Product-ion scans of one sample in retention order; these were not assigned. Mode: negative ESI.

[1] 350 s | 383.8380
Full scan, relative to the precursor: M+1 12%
126.9050[100]
383.8427[91]
227.1258[57]
148.0016[51]

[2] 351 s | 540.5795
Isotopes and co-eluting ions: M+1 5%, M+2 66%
126.9043[100]

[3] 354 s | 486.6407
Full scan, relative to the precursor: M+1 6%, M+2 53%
126.9048[100]

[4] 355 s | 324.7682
126.9030[100]

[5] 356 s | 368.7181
126.9044[100]

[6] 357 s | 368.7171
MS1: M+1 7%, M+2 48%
126.9044[100]

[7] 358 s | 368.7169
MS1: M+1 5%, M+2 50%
126.9047[100]

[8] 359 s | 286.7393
126.9044[100]
162.8385[24]

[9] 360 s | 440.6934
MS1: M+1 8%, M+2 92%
126.9045[100]
334.8985[9]
152.9333[8]

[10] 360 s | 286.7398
126.9056[100]

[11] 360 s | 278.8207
126.9058[100]

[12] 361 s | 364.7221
126.9039[100]
115.0401[52]

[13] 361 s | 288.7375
126.9045[100]

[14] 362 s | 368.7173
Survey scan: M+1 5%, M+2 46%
159.0818[100]

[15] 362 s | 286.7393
126.9045[100]

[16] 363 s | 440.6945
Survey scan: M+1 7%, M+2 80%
126.9044[100]
185.2214[9]
199.8979[8]

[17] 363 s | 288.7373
126.9059[100]
286.8100[53]
174.0654[50]

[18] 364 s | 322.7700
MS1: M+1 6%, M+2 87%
126.9054[100]

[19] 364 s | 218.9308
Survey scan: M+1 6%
126.9053[100]
218.9280[17]
174.8809[8]

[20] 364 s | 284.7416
126.9046[100]

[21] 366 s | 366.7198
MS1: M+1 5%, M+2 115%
126.9042[100]

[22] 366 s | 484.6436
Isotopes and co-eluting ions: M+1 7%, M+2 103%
126.9051[100]
286.7406[19]
242.8447[13]
252.7466[12]
296.7455[10]
240.8483[9]
244.8379[9]
284.7408[8]
380.8039[8]
334.7791[8]

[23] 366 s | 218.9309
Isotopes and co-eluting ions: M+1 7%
126.9054[100]
218.9324[17]

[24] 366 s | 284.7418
126.9057[100]

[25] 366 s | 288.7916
204.9108[100]

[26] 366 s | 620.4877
126.9043[100]
330.7429[26]
298.7420[21]
300.7391[18]
138.8773[14]
239.0186[14]
332.7444[14]

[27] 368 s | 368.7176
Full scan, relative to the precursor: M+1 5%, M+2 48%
126.9055[100]
115.0356[50]

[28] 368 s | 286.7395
126.9052[100]
227.2014[25]

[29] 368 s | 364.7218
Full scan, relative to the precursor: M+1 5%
283.0800[100]

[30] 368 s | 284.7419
126.9043[100]
116.8936[26]

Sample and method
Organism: Asparagopsis taxiformis
Acquired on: Bruker timsTOF
Sample: extract: crude extract; material: gametophyte thalli; time: Summer; sampling year: 2021; site: Shikmona; sample source: sample
Study: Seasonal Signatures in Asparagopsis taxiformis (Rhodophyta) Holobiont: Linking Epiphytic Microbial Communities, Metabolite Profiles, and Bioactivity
